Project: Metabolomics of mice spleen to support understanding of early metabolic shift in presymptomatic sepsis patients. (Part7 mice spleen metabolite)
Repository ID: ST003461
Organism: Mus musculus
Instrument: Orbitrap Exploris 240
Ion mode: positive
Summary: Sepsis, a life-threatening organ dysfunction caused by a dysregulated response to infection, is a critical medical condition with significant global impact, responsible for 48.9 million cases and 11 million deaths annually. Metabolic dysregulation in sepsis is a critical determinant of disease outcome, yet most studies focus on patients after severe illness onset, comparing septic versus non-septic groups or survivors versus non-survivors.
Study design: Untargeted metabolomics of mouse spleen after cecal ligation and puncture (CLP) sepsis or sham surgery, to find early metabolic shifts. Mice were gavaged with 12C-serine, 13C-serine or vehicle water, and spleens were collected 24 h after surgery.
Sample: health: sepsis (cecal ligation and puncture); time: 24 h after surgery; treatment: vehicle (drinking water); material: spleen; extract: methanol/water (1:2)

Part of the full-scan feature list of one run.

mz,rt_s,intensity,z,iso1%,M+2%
570.666,332,6.3e5,3,83,-
690.884,332,6.2e5,2,67,-
387.272,332,6.0e5,-,-,-
712.236,332,5.7e5,-,-,-
422.238,332,5.7e5,-,-,-
402.271,332,5.5e5,-,-,-
427.254,332,5.5e5,3,61,-
563.340,332,4.6e5,-,-,-
156.104,332,4.3e5,-,-,-
126.118,332,3.9e5,-,-,-
511.947,332,3.9e5,3,62,-
137.087,332,3.8e5,-,-,-
795.926,332,3.5e5,2,107,-
290.171,332,3.2e5,-,-,-
187.108,332,3.0e5,-,-,-
104.053,332,2.6e6,-,-,-
359.240,332,1.3e6,1,12,-
296.194,332,7.5e5,-,-,-
99.044,332,7.2e5,-,-,-
556.346,332,6.0e5,3,79,-
286.176,332,5.1e5,-,-,-
298.137,332,5.1e5,-,-,-
384.722,332,3.4e5,-,-,-
818.082,332,3.4e5,3,132,-
251.106,333,1.7e6,-,-,-
276.155,333,6.4e5,-,-,-
282.142,333,6.3e5,-,-,-
689.346,333,5.9e5,1,48,-
429.731,333,3.9e5,-,-,-
649.612,333,3.0e5,-,-,-
227.139,334,2.0e6,1,11,-
134.081,334,1.9e6,-,-,-
474.304,334,1.6e6,1,20,-
171.113,334,1.4e6,-,-,-
509.314,334,1.1e6,3,88,-
255.132,334,9.6e5,-,-,-
389.251,334,7.1e5,-,-,-
157.097,334,6.5e5,-,-,-
403.230,334,6.1e5,-,-,-
268.127,334,5.9e5,-,-,-
357.250,334,4.1e5,-,-,-
669.391,334,3.5e5,-,-,-
143.118,334,3.0e5,-,-,-
188.068,334,3.4e6,-,-,-
149.060,334,3.0e6,-,-,-
550.163,334,2.1e6,1,34,-
131.049,334,2.0e6,-,-,-
565.675,334,1.7e6,3,101,-
421.256,334,1.5e6,1,18,-
266.011,334,1.3e6,-,-,-
385.085,334,1.2e6,-,-,-
676.386,334,1.0e6,3,113,-
103.054,334,9.6e5,-,-,-
418.266,334,8.5e5,-,-,-
848.009,334,6.6e5,2,105,-
353.216,334,6.0e5,-,-,-
571.326,334,4.6e5,3,93,-
107.049,334,3.7e5,-,-,-
566.654,335,3.4e6,3,88,-
349.167,335,3.0e6,2,31,-
699.362,335,2.3e6,1,40,-
406.680,335,2.3e6,2,46,-
390.214,335,1.9e6,-,-,-
247.111,335,1.4e6,-,-,-
246.145,335,1.3e6,1,10,-
373.208,335,1.1e6,-,-,-
812.353,335,7.1e5,1,42,-
485.308,335,6.9e5,-,-,-
849.476,335,5.5e5,2,103,-
405.228,335,4.4e5,-,-,-
304.187,335,3.7e5,-,-,-
351.202,335,3.2e5,-,-,-
534.315,335,3.0e5,2,67,-
373.256,336,3.1e6,1,16,-
969.056,336,2.5e6,2,82,-
150.058,336,1.7e6,-,-,-
271.109,336,1.4e6,-,-,-
969.808,336,1.3e6,-,-,-
551.335,336,6.2e5,-,-,-
361.209,336,6.2e5,-,-,-
72.081,336,5.6e5,-,-,-
393.250,336,4.5e5,-,-,-
639.383,336,3.4e5,-,-,-
775.246,336,3.2e6,1,41,-
776.047,336,2.9e6,-,-,-
969.306,336,2.5e6,1,10,-
545.810,336,1.6e6,2,58,-
424.230,336,1.4e6,2,49,-
473.308,336,1.3e6,-,-,-
968.805,336,1.2e6,-,-,-
452.740,336,9.8e5,2,43,-
646.540,336,8.2e5,-,-,-
646.374,336,7.0e5,3,86,-
468.257,336,6.3e5,-,-,-
364.209,336,6.0e5,3,45,-
522.648,336,5.8e5,-,-,-
602.387,336,5.0e5,-,-,-
304.150,336,4.9e5,-,-,-
320.195,336,4.8e5,-,-,-
786.230,336,4.3e5,-,-,-
582.266,336,3.8e5,-,-,-
779.842,336,3.4e5,-,-,-
213.160,337,1.5e6,-,-,-
393.733,337,1.3e6,2,44,-
310.174,337,7.9e5,-,-,-
417.246,337,6.3e5,-,-,-
562.316,337,6.2e5,2,51,-
542.330,337,5.4e5,-,-,-
345.225,337,4.8e5,-,-,-
459.274,337,4.2e5,-,-,-
525.280,337,3.8e5,-,-,-
402.214,337,3.1e5,-,-,-
778.449,337,3.0e5,-,-,-
282.142,338,9.2e5,-,-,-
242.150,338,6.1e5,-,-,-
421.764,338,4.6e5,-,-,-
630.010,338,4.6e5,3,93,-
366.195,338,4.3e5,-,-,-
527.282,338,3.7e5,1,33,-
382.162,338,3.4e5,-,-,-
283.129,338,2.0e6,-,-,-
485.359,338,1.3e6,-,-,-
801.251,338,9.0e5,-,-,-
318.166,338,8.6e5,-,-,-
671.135,338,8.4e5,-,-,-
801.050,338,8.3e5,-,-,-
801.452,338,8.0e5,-,-,-
157.133,338,7.8e5,-,-,-
225.121,338,6.9e5,-,-,-
321.099,338,6.0e5,-,-,-
801.652,338,5.2e5,-,-,-
670.885,338,4.7e5,2,110,-
800.850,338,3.8e5,1,61,-
559.760,338,3.7e5,-,-,-
185.128,338,3.3e5,-,-,-
894.176,338,3.1e5,3,86,-
496.256,339,3.3e6,2,47,-
785.446,339,1.9e6,1,13,-
785.647,339,1.8e6,-,-,-
384.685,339,1.8e6,2,31,-
785.847,339,1.8e6,-,-,-
290.171,339,1.2e6,1,15,-
442.199,339,1.0e6,2,40,-
785.245,339,9.6e5,1,49,-
786.048,339,9.3e5,-,-,-
522.292,339,9.0e5,3,81,-
504.296,339,6.8e5,-,-,-
316.212,339,6.2e5,-,-,-
390.177,339,3.4e5,-,-,-
312.153,339,3.2e5,-,-,-
782.935,339,3.1e5,2,73,-
433.926,339,3.1e5,3,83,-
654.874,339,3.0e5,-,-,-
275.100,339,2.7e6,1,12,-
320.182,339,2.4e6,1,16,-
505.229,339,2.4e6,-,-,-
136.076,339,1.9e6,-,-,-
399.266,339,1.5e6,2,46,-
342.164,339,1.1e6,-,-,-
475.288,339,7.2e5,-,-,-
347.177,339,6.2e5,2,46,-
236.092,339,5.6e5,-,-,-
284.161,339,4.9e5,-,-,-
291.074,339,3.2e5,-,-,-
286.176,340,3.1e6,1,12,-
692.043,340,2.6e6,3,114,-
331.234,340,2.3e6,1,16,-
542.837,340,1.7e6,2,59,-
324.192,340,1.3e6,-,-,-
415.279,340,1.0e6,2,39,-
637.821,340,5.8e5,-,-,-
547.309,340,5.0e5,-,-,-
519.285,340,4.6e5,-,-,-
519.535,340,4.4e5,-,-,-
362.227,340,4.2e5,-,-,-
306.179,341,1.5e6,2,36,-
319.140,341,1.2e6,1,17,-
611.351,341,9.8e5,1,34,-
379.209,341,8.2e5,-,-,-
89.060,341,7.5e5,-,-,-
133.086,341,7.5e5,-,-,-
274.176,341,6.7e5,-,-,-
303.131,341,6.4e5,-,-,-
608.315,341,6.2e5,3,92,-
475.311,341,5.6e5,2,36,-
345.213,341,5.6e5,-,-,-
217.105,341,4.7e5,-,-,-
346.197,341,4.7e5,-,-,-
398.142,341,4.6e5,-,-,-
182.081,341,3.8e5,-,-,-
294.145,341,3.5e5,-,-,-
359.240,341,3.1e6,1,15,-
241.116,341,3.1e6,-,-,-
536.804,341,2.7e6,2,53,-
947.548,341,2.6e6,1,9,-
401.287,341,2.2e6,1,21,-
401.240,341,1.5e6,-,-,-
132.102,341,1.4e6,-,-,-
173.128,341,1.3e6,-,-,-
201.123,341,1.2e6,-,-,-
382.245,341,8.5e5,-,-,-
449.790,341,7.3e5,-,-,-
358.205,341,6.6e5,3,58,-
189.123,341,6.1e5,-,-,-
317.210,341,4.8e5,3,65,-
744.440,341,3.7e5,2,83,-
343.198,341,3.7e5,-,-,-
319.059,341,3.4e5,-,-,-
459.243,341,3.3e5,-,-,-
385.256,341,3.0e5,-,-,-
757.840,342,2.8e6,1,41,-
947.298,342,2.4e6,2,85,-
758.641,342,2.1e6,-,-,-
292.133,342,2.1e6,-,-,-
947.047,342,1.1e6,1,93,-
357.213,342,8.8e5,1,13,-
418.907,342,8.1e5,3,54,-
346.137,342,8.0e5,-,-,-
496.628,342,7.6e5,3,82,-
351.166,342,7.4e5,-,-,-
331.198,342,7.3e5,-,-,-
663.897,342,7.1e5,2,65,-
444.294,342,5.8e5,-,-,-
632.035,342,5.8e5,-,-,-
627.857,342,4.6e5,2,78,-
296.653,342,4.5e5,-,-,-
269.653,342,4.2e5,-,-,-
631.869,342,3.8e5,3,66,-
442.933,342,3.8e5,3,89,-
769.025,342,3.6e5,-,-,-
320.716,342,3.2e5,-,-,-
345.250,343,6.7e5,-,-,-
609.305,343,4.4e5,-,-,-
437.251,343,3.4e5,-,-,-
468.245,343,3.2e5,-,-,-
428.287,343,3.0e5,-,-,-
233.150,343,2.4e6,-,-,-
318.202,343,1.6e6,-,-,-
478.807,343,8.1e5,2,49,-
457.775,343,7.0e5,2,45,-
515.283,343,6.9e5,1,33,-
610.283,343,5.5e5,-,-,-
717.876,343,3.7e5,2,73,-
305.171,343,3.3e5,-,-,-
462.270,343,3.0e5,-,-,-
225.121,344,1.9e6,-,-,-
768.040,344,1.7e6,-,-,-
104.071,344,1.3e6,-,-,-
783.844,344,1.2e6,-,-,-
406.274,344,1.1e6,2,38,-
959.547,344,9.5e5,2,165,-
783.644,344,9.3e5,-,-,-
778.450,344,8.6e5,-,-,-
784.045,344,8.5e5,-,-,-
767.839,344,7.8e5,1,45,-
778.250,344,7.7e5,-,-,-
562.315,344,7.1e5,2,62,-
768.641,344,7.1e5,-,-,-
430.302,344,7.0e5,-,-,-
778.652,344,6.0e5,-,-,-
565.259,344,4.6e5,-,-,-
783.444,344,3.8e5,-,-,-
778.050,344,3.8e5,-,-,-
171.113,344,3.5e5,-,-,-
187.108,344,3.0e5,-,-,-
268.127,345,2.0e6,-,-,-
768.240,345,1.9e6,-,-,-
229.118,345,1.8e6,1,13,-
959.798,345,1.5e6,2,78,-
768.441,345,1.3e6,-,-,-
317.161,345,1.3e6,-,-,-
373.281,345,1.0e6,1,17,-
899.012,345,9.9e5,2,98,-
654.028,345,8.5e5,3,97,-
450.009,345,8.4e5,2,39,-
228.134,345,7.4e5,-,-,-
450.260,345,6.7e5,-,-,-
308.158,345,6.2e5,-,-,-
428.256,345,5.4e5,-,-,-
346.197,345,4.9e5,-,-,-
617.650,345,4.9e5,3,93,-
421.256,345,4.8e5,-,-,-
456.762,345,4.7e5,2,54,-
784.246,345,4.7e5,-,-,-
331.234,345,4.5e5,-,-,-
212.092,345,4.2e5,-,-,-
200.139,345,3.7e5,-,-,-
640.368,345,3.3e5,-,-,-
972.811,345,3.2e5,-,-,-
596.681,345,3.1e6,3,102,-
799.659,345,2.2e6,1,11,-
606.991,345,1.5e6,-,-,-
65.559,345,1.4e6,-,-,-
614.653,345,1.1e6,-,-,-
384.772,345,8.9e5,2,50,-
443.019,345,8.8e5,-,-,-
630.350,345,6.1e5,3,128,-
602.004,345,5.1e5,3,70,-
416.287,345,4.8e5,-,-,-
788.250,345,4.8e5,-,-,-
485.236,345,4.7e5,-,-,-
652.709,345,4.5e5,3,118,-
910.987,345,4.3e5,2,74,-
895.019,345,3.9e5,-,-,-
589.626,345,3.7e5,-,-,-
788.650,345,3.3e5,-,-,-
609.333,345,3.2e5,-,-,-
799.859,346,3.1e6,-,-,-
582.299,346,2.6e6,1,31,-
800.060,346,2.2e6,-,-,-
800.260,346,1.4e6,-,-,-
162.076,346,1.3e6,-,-,-
799.458,346,1.1e6,1,72,-
275.124,346,8.8e5,-,-,-
469.793,346,8.2e5,2,43,-
360.870,346,7.3e5,3,48,-
494.264,346,5.9e5,2,35,-
425.222,346,5.6e5,2,44,-
788.450,346,4.6e5,-,-,-
233.095,346,4.4e5,-,-,-
495.268,346,4.4e5,-,-,-
804.054,346,4.3e5,-,-,-
456.293,346,4.2e5,-,-,-
291.653,346,4.1e5,-,-,-
333.724,346,4.1e5,-,-,-
572.303,346,4.0e5,-,-,-
666.717,346,3.8e5,-,-,-
317.181,346,3.2e5,-,-,-
804.254,346,3.1e5,-,-,-
412.219,347,1.7e6,-,-,-
283.126,347,1.2e6,-,-,-
359.229,347,7.2e5,-,-,-
311.124,347,5.6e5,-,-,-
301.116,347,4.8e5,-,-,-
571.314,347,3.5e5,2,70,-
458.257,347,3.2e5,-,-,-
614.943,347,3.1e5,-,-,-
282.142,347,2.2e6,1,13,-
360.213,347,1.0e6,-,-,-
595.325,347,9.7e5,2,66,-
292.129,347,7.5e5,-,-,-
567.293,347,6.3e5,2,46,-
393.225,347,4.6e5,-,-,-
446.273,347,4.1e5,-,-,-
615.144,347,3.4e5,-,-,-
395.190,347,3.2e5,-,-,-
375.260,347,3.1e5,-,-,-
473.240,348,2.2e6,-,-,-
259.105,348,2.1e6,-,-,-
242.100,348,1.5e6,-,-,-
373.208,348,1.3e6,-,-,-
290.171,348,5.4e5,-,-,-
482.765,348,4.6e5,-,-,-
487.275,348,4.4e5,-,-,-
352.187,348,3.8e5,-,-,-
202.107,348,3.2e5,-,-,-
404.229,349,2.2e6,1,25,-
333.156,349,1.1e6,-,-,-
240.079,349,9.4e5,-,-,-
643.341,349,8.5e5,-,-,-
379.197,349,7.9e5,-,-,-
530.293,349,6.1e5,-,-,-
593.330,349,5.1e5,1,35,-
555.326,349,4.0e5,2,58,-
269.160,349,3.8e5,-,-,-
297.168,349,3.6e5,-,-,-
383.229,349,3.1e5,-,-,-
136.076,349,2.5e6,-,-,-
137.060,349,1.2e6,-,-,-
464.025,349,1.2e6,2,48,-
218.079,349,1.2e6,-,-,-
927.043,349,1.1e6,2,113,-
464.275,349,1.1e6,2,28,-
460.751,349,1.1e6,-,-,-
331.198,349,8.0e5,-,-,-
104.053,349,7.2e5,-,-,-
384.115,349,6.6e5,-,-,-
388.219,349,6.6e5,-,-,-
636.337,349,6.6e5,-,-,-
625.692,349,5.8e5,3,88,-
316.187,349,5.0e5,-,-,-
420.235,349,4.7e5,-,-,-
637.006,349,3.9e5,-,-,-
206.139,349,3.4e5,-,-,-
271.109,349,3.0e5,-,-,-
400.198,350,2.2e6,1,28,-
297.145,350,2.2e6,-,-,-
782.453,350,2.1e6,-,-,-
404.193,350,2.1e6,1,21,-
782.252,350,1.9e6,-,-,-
782.653,350,1.5e6,-,-,-
288.192,350,1.2e6,-,-,-
414.253,350,8.8e5,2,50,-
666.116,350,8.6e5,-,-,-
782.854,350,8.2e5,-,-,-
666.367,350,7.6e5,-,-,-
171.113,350,5.4e5,-,-,-
665.865,350,5.4e5,-,-,-
631.005,350,5.2e5,-,-,-
620.361,350,4.5e5,-,-,-
